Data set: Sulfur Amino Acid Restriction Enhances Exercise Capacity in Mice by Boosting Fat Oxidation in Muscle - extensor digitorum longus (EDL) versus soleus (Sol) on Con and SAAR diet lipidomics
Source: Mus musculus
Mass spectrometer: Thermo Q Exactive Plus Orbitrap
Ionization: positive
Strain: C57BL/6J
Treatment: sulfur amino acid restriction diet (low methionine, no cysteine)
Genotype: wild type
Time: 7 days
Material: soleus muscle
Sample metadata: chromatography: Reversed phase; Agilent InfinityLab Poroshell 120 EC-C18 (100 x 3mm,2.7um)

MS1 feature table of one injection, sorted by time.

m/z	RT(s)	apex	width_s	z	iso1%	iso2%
379.320	712	6.8e5	10	1	21	-
437.446	712	6.3e5	10	1	27	-
672.401	712	3.8e5	11	1	48	-
875.212	714	1.7e6	8	1	34	12
374.341	714	1.3e6	10	1	26	-
477.383	714	6.7e5	11	-	-	-
383.399	714	6.0e5	10	1	30	-
303.304	714	4.6e5	10	-	-	-
790.558	714	3.6e5	10	1	69	-
282.279	714	3.3e5	25	-	-	-
338.541	714	3.2e5	8	-	-	-
750.599	715	4.8e5	17	1	51	-
873.216	715	3.0e5	8	-	-	-
473.317	716	6.6e5	10	1	36	-
614.597	716	6.1e5	11	1	46	-
420.404	716	4.2e5	8	-	-	-
560.422	716	3.9e5	7	-	-	-
576.417	718	5.7e5	7	-	-	-
642.629	719	2.0e6	10	1	44	-
489.312	719	1.1e6	8	1	38	-
381.372	719	8.9e5	39	1	27	-
479.243	721	1.6e6	14	1	21	11
658.292	721	4.3e5	8	-	-	-
252.021	721	3.9e5	11	-	-	-
564.534	721	3.4e5	14	-	-	-
423.346	721	3.3e5	11	-	-	-
642.530	721	3.2e5	25	-	-	-
254.018	721	3.1e5	8	-	-	-
964.613	722	2.1e6	10	1	57	20
449.323	722	1.9e6	7	1	23	-
969.569	722	1.3e6	8	1	63	19
357.314	722	1.3e6	90	1	26	-
444.368	722	1.3e6	10	-	-	-
359.330	722	1.2e6	56	-	-	-
844.546	722	1.0e6	11	1	51	-
531.280	722	1.0e6	10	1	32	-
376.297	722	8.9e5	8	-	-	-
517.459	722	8.5e5	11	1	37	-
568.529	722	7.6e5	17	1	39	-
955.590	722	7.5e5	7	1	58	-
684.540	722	7.4e5	11	1	38	-
950.634	722	7.3e5	10	1	65	-
445.328	722	6.8e5	7	-	-	-
840.572	722	6.7e5	10	1	53	-
668.546	722	6.2e5	15	1	41	-
466.258	722	6.0e5	19	1	44	-
259.169	722	5.7e5	17	-	-	-
689.496	722	5.6e5	11	1	42	-
820.547	722	5.4e5	10	1	49	-
471.213	722	5.3e5	12	-	-	-
698.285	722	5.3e5	11	-	-	-
467.349	722	5.1e5	10	-	-	-
332.156	722	5.1e5	10	-	-	-
484.377	722	5.0e5	12	-	-	-
647.485	722	4.8e5	11	-	-	-
336.287	722	4.8e5	7	-	-	-
548.307	722	4.7e5	10	-	-	-
404.315	722	4.3e5	8	-	-	-
389.339	722	4.3e5	15	-	-	-
564.365	722	4.3e5	7	-	-	-
399.323	722	4.2e5	10	-	-	-
477.319	722	4.0e5	6	-	-	-
677.357	722	3.7e5	12	-	-	-
405.333	722	3.5e5	12	-	-	-
503.443	722	3.4e5	8	-	-	-
412.260	722	3.3e5	6	-	-	-
405.297	722	3.2e5	14	-	-	-
440.313	722	3.2e5	6	-	-	-
802.595	722	3.1e5	7	-	-	-
704.634	723	2.9e6	11	1	20	-
421.328	723	2.4e6	10	1	27	17
702.506	723	1.9e6	10	1	37	-
393.296	723	1.9e6	14	1	27	26
870.562	723	1.8e6	8	1	51	-
423.213	723	1.7e6	11	1	24	-
724.488	723	1.5e6	8	1	43	-
465.370	723	1.4e6	11	1	29	-
483.271	723	1.2e6	14	1	21	-
363.286	723	1.2e6	7	-	-	-
822.186	723	1.2e6	14	1	40	-
864.572	723	9.6e5	8	1	64	-
739.574	723	9.4e5	10	1	45	-
439.355	723	9.3e5	15	1	38	-
363.156	723	8.8e5	11	1	22	-
513.270	723	8.2e5	12	1	26	-
321.239	723	7.0e5	11	-	-	-
673.501	723	6.4e5	12	1	43	-
762.128	723	6.4e5	12	1	43	-
506.360	723	6.1e5	7	-	-	-
451.339	723	6.0e5	8	-	-	-
481.365	723	5.7e5	11	-	-	-
266.172	723	5.7e5	11	-	-	-
397.307	723	5.6e5	10	-	-	-
427.356	723	5.6e5	108	-	-	-
479.349	723	5.6e5	11	1	38	-
774.563	723	5.5e5	10	1	55	-
332.292	723	5.5e5	10	-	-	-
587.500	723	5.3e5	12	-	-	-
573.485	723	5.2e5	10	1	36	-
726.507	723	5.1e5	11	1	58	-
